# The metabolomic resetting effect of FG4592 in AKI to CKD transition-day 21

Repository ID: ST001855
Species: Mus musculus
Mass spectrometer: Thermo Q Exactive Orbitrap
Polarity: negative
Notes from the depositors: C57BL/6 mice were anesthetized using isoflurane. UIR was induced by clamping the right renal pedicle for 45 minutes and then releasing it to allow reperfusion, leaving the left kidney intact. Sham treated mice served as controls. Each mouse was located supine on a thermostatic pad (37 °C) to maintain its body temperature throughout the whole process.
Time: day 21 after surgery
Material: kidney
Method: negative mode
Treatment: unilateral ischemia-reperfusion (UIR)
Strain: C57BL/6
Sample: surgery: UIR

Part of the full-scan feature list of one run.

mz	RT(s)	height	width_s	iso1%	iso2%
183.006	107	2.2e5	9	-	-
219.014	107	1.9e5	6	-	-
98.023	107	1.5e5	9	-	-
171.029	107	1.3e5	6	-	-
217.119	107	1.1e5	8	-	-
248.024	107	1.1e5	6	-	-
199.072	107	1.1e5	8	-	-
199.108	107	8.7e4	5	-	-
414.044	107	8.0e4	6	-	-
304.068	107	7.9e4	6	-	-
153.066	107	5.5e4	9	-	-
299.137	107	4.7e4	6	-	-
138.030	107	3.5e4	35	-	-
201.087	108	7.4e5	5	-	-
144.011	108	4.6e5	6	-	-
133.013	108	4.3e5	23	-	-
245.114	108	4.1e5	6	-	-
208.072	108	4.0e5	5	-	-
202.071	108	3.4e5	12	-	-
200.092	108	3.3e5	6	-	-
137.023	108	3.1e5	52	-	-
226.083	108	3.1e5	5	-	-
226.996	108	3.0e5	6	-	-
174.076	108	3.0e5	17	-	-
100.021	108	2.6e5	6	-	-
163.060	108	2.5e5	14	-	-
129.054	108	2.4e5	49	-	-
317.079	108	2.1e5	5	-	-
186.076	108	1.8e5	6	-	-
184.073	108	1.6e5	14	-	-
231.098	108	1.5e5	8	-	-
166.050	108	1.4e5	8	-	-
135.044	108	1.3e5	32	-	-
398.197	108	1.2e5	6	-	-
228.099	108	1.2e5	6	-	-
175.024	108	1.1e5	9	-	-
115.002	108	1.1e5	17	-	-
208.985	108	1.1e5	6	-	-
244.130	108	1.1e5	8	-	-
196.108	108	1.0e5	11	-	-
102.018	108	1.0e5	61	-	-
155.045	108	9.4e4	27	-	-
111.007	108	9.3e4	11	-	-
136.039	108	8.4e4	81	-	-
200.056	108	8.4e4	8	-	-
212.092	108	8.0e4	6	-	-
191.055	108	6.7e4	30	-	-
215.067	108	5.8e4	8	-	-
332.147	108	5.7e4	5	-	-
170.045	108	5.7e4	44	-	-
185.056	108	5.1e4	8	-	-
299.173	108	4.8e4	6	-	-
157.086	108	4.5e4	22	-	-
204.033	108	4.1e4	11	-	-
355.119	108	3.7e4	9	-	-
327.218	108	3.7e4	18	-	-
130.021	108	3.4e4	9	-	-
190.017	110	4.8e5	11	-	-
270.063	110	1.8e5	17	-	-
228.993	110	1.1e5	6	-	-
127.002	110	9.3e4	8	-	-
143.053	110	4.0e4	20	-	-
146.081	111	6.7e5	6	6	-
148.006	111	8.3e4	8	-	-
157.049	111	7.2e4	15	-	-
401.168	111	4.5e4	8	-	-
227.115	113	2.5e5	8	-	-
187.060	113	9.1e4	12	-	-
217.029	113	5.1e4	40	-	-
309.022	113	4.6e4	12	-	-
160.006	114	4.7e5	9	-	-
104.034	114	4.3e5	18	-	-
325.017	114	4.3e5	9	13	-
195.033	114	2.5e5	6	-	-
159.076	114	2.1e5	6	-	-
116.016	114	1.3e5	8	-	-
210.088	114	1.1e5	6	-	-
171.946	114	1.1e5	14	-	-
185.081	114	6.2e4	14	-	-
178.054	114	6.1e4	6	-	-
185.092	114	5.8e4	12	-	-
264.073	114	4.5e4	6	-	-
175.984	114	3.5e4	12	-	-
274.178	116	3.9e5	7	-	-
218.067	116	1.6e5	7	-	-
254.044	116	1.0e5	10	-	-
237.040	116	6.6e4	5	-	-
305.019	116	5.8e4	8	-	-
219.044	116	5.5e4	6	-	-
256.041	116	4.9e4	6	-	-
281.063	116	4.4e4	9	-	-
175.080	116	3.9e4	9	-	-
239.077	117	3.4e5	6	10	-
321.050	117	1.5e5	9	-	-
186.040	117	1.3e5	6	-	-
230.103	117	1.1e5	6	-	-
267.110	117	9.8e4	4	-	-
156.077	117	9.6e4	8	-	-
128.070	117	7.0e4	8	-	-
89.026	117	5.2e4	28	-	-
